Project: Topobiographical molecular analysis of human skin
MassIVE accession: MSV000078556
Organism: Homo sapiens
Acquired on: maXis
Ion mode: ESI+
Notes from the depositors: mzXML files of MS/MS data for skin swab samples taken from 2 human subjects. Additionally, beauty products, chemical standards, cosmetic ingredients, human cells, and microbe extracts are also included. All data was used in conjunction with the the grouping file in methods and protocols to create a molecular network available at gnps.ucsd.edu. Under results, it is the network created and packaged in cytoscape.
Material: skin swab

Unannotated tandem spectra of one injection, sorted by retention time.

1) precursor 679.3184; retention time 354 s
124.0776 (2), 187.1150 (3), 209.1264 (2), 337.1055 (100), 337.1999 (3), 338.1091 (15), 339.1110 (4), 365.1350 (67), 366.1382 (14), 367.1490 (2), 471.2307 (4), 497.3597 (2), 676.3790 (3), 677.3373 (4)

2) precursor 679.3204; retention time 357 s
125.0585 (2), 178.0906 (2), 235.1248 (2), 253.1343 (2), 336.2191 (2), 337.1044 (100), 338.1061 (16), 339.1131 (3), 340.9155 (2), 341.2019 (2), 365.1353 (67), 366.1395 (17), 367.1362 (2), 367.1510 (3), 374.1992 (2), 400.1184 (2), 411.2152 (2), 412.2118 (3), 449.2095 (2), 677.2429 (4)

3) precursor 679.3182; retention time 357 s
125.9495 (4), 155.1019 (5), 160.0813 (3), 175.0958 (4), 195.0800 (3), 198.8752 (4), 201.1275 (3), 211.1122 (4), 243.1695 (4), 249.0416 (3), 261.1497 (3), 266.0273 (4), 267.1538 (4), 306.1546 (4), 317.1337 (4), 337.1056 (100), 337.1592 (4), 338.1074 (22), 339.1131 (4), 351.1997 (4), 353.2278 (4), 355.1485 (5), 365.1362 (82), 366.1387 (27), 367.1444 (5), 368.2116 (4), 371.2107 (4), 395.2927 (3), 441.2508 (3), 441.7105 (4), 471.2523 (3), 495.2689 (4), 534.2704 (4), 579.3615 (4), 580.3692 (5), 591.7821 (4)

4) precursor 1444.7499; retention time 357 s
149.1042 (19), 155.0499 (20), 157.0917 (20), 159.0741 (20), 169.0978 (20), 181.1096 (22), 183.1139 (26), 199.1528 (24), 203.0807 (20), 221.1208 (18), 233.1381 (19), 259.1325 (18), 284.1495 (19), 296.1759 (22), 474.2699 (19), 623.3318 (19), 761.4030 (27), 821.4186 (31), 1023.4518 (22), 1083.4818 (21), 1083.5278 (28), 1144.4943 (23), 1203.5270 (24), 1204.5385 (22), 1263.5426 (31), 1264.5470 (28), 1323.5741 (55), 1324.5544 (56), 1325.5653 (33), 1383.5864 (100), 1384.5813 (55), 1385.5909 (32), 1386.5791 (38), 1440.7002 (26), 1441.6648 (39), 1442.5991 (24)

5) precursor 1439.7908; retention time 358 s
95.0484 (35), 107.0453 (35), 133.1041 (32), 158.1051 (30), 193.1032 (30), 198.1300 (29), 204.1418 (30), 205.0889 (28), 207.1203 (29), 237.1689 (29), 245.1466 (30), 257.1362 (35), 285.1311 (29), 301.1860 (42), 323.1638 (33), 352.2216 (32), 395.2353 (32), 458.2753 (33), 461.2919 (80), 521.3063 (53), 522.3184 (30), 584.3352 (38), 641.3469 (48), 659.3568 (58), 660.3627 (34), 702.3744 (33), 821.3970 (46), 963.4419 (43), 1143.5032 (71), 1204.5315 (41), 1263.5417 (65), 1323.5508 (100), 1324.6029 (76), 1383.5712 (78), 1384.5863 (48), 1385.5919 (57)

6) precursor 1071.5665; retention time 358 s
117.0725 (41), 145.0976 (32), 156.0965 (28), 180.0916 (28), 207.1163 (42), 209.1236 (46), 233.1352 (37), 245.1316 (39), 273.1629 (32), 275.1736 (36), 329.2252 (47), 330.2231 (34), 389.2409 (49), 390.2513 (36), 449.2743 (54), 450.2762 (32), 487.2823 (35), 531.2678 (29), 591.2935 (35), 652.3043 (34), 711.3347 (30), 714.3688 (30), 771.3459 (91), 772.3550 (62), 831.3778 (86), 833.3779 (32), 891.4081 (43), 893.4144 (29), 951.3947 (59), 952.4005 (33), 990.4694 (38), 991.4603 (32), 992.4513 (32), 1067.5072 (51), 1068.5009 (100), 1069.4980 (46)

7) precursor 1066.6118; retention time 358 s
117.0680 (25), 129.0671 (45), 131.0863 (33), 155.0857 (36), 161.0968 (28), 171.1160 (27), 180.0943 (30), 183.1199 (26), 185.1268 (29), 191.0862 (35), 197.1325 (36), 209.1337 (26), 219.1149 (31), 221.1329 (45), 231.1155 (32), 233.1302 (35), 259.1496 (41), 273.1704 (27), 287.1741 (52), 329.2272 (54), 410.7679 (29), 435.9375 (29), 449.2759 (47), 493.0723 (27), 541.2606 (28), 591.2835 (34), 711.3110 (29), 711.3557 (30), 771.3524 (29), 831.3760 (40), 872.5039 (27), 883.6454 (31), 891.4030 (61), 892.4147 (29), 989.4625 (100), 990.4536 (73)

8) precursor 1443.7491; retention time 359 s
145.0987 (20), 147.1223 (22), 159.1143 (17), 167.0794 (27), 209.1121 (17), 211.1094 (17), 223.1588 (20), 243.1373 (18), 295.1674 (20), 298.1708 (18), 325.1794 (17), 349.2333 (17), 363.2040 (19), 439.2650 (17), 464.2987 (17), 516.2665 (18), 521.2980 (30), 545.7709 (17), 701.3652 (17), 762.4108 (22), 822.4079 (20), 1084.4829 (18), 1205.5259 (22), 1263.5455 (26), 1265.5381 (25), 1323.5667 (44), 1324.5464 (38), 1324.5914 (51), 1325.5881 (22), 1344.5803 (17), 1383.5643 (100), 1383.5835 (55), 1384.5781 (60), 1385.5731 (30), 1386.5831 (17), 1439.6753 (18)

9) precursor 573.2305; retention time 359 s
133.0818 (9), 149.0969 (9), 150.0650 (8), 177.1123 (14), 193.0844 (14), 193.1547 (12), 199.1283 (10), 224.1312 (8), 233.0767 (13), 255.1556 (14), 261.1088 (30), 262.1147 (11), 277.2159 (13), 285.3239 (8), 292.8389 (10), 293.2030 (8), 322.1532 (9), 337.1051 (100), 338.1154 (20), 345.2097 (10), 345.7417 (8), 365.1337 (32), 365.4165 (14), 387.2812 (8), 390.2607 (9), 404.6814 (8), 507.2750 (8), 507.7708 (10), 510.2889 (9), 517.3636 (8), 518.8093 (9), 532.2824 (9), 541.3086 (12), 555.3208 (9), 558.1216 (8), 571.3500 (14)

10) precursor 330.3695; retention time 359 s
95.0893 (5), 105.0338 (30), 106.0356 (5), 120.0947 (5), 137.1302 (5), 148.1225 (6), 149.0594 (100), 150.0589 (13), 150.1353 (7), 163.1373 (5), 170.1908 (7), 186.1181 (6), 202.1468 (7), 202.9788 (5), 204.9694 (5), 205.1488 (6), 247.2157 (7), 248.2610 (5), 267.1604 (6), 268.3121 (7), 282.3196 (12), 284.9210 (6), 291.1920 (6), 294.3153 (9), 295.0786 (5), 295.3128 (10), 299.2534 (6), 301.2309 (5), 312.1222 (6), 312.3274 (53), 313.1794 (5), 313.2297 (7), 313.3271 (29), 314.3294 (7), 328.2378 (6), 328.3147 (9)

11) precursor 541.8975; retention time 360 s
121.0662 (9), 133.0849 (14), 210.1081 (8), 217.1604 (16), 232.1343 (8), 232.1707 (9), 233.1898 (11), 243.1652 (8), 259.1678 (9), 261.1112 (12), 271.1400 (8), 277.2194 (13), 287.1777 (8), 321.2483 (8), 368.7613 (8), 386.1825 (8), 389.7621 (9), 405.2096 (8), 407.2044 (12), 449.2812 (10), 453.3448 (8), 477.7969 (8), 488.2867 (8), 489.7929 (15), 503.7389 (10), 506.7209 (9), 509.9993 (18), 511.0048 (8), 523.3777 (14), 530.8499 (29), 531.3564 (31), 531.8563 (11), 533.3311 (29), 539.3658 (100), 539.8632 (85), 540.3670 (39)

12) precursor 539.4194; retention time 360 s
121.0625 (14), 133.0858 (12), 147.0813 (12), 178.1251 (14), 197.1098 (14), 199.1248 (13), 228.1407 (12), 235.1797 (13), 247.2032 (16), 262.1951 (15), 287.1876 (13), 321.2480 (14), 330.3413 (15), 349.2519 (15), 383.7481 (12), 398.1641 (14), 408.2732 (14), 474.7969 (28), 477.7622 (14), 505.7715 (13), 509.9956 (12), 519.0121 (14), 522.3517 (17), 523.3468 (13), 525.3767 (12), 530.8531 (100), 531.3434 (26), 531.8627 (17), 533.3270 (32), 533.8353 (12), 534.3257 (12), 536.3880 (13)
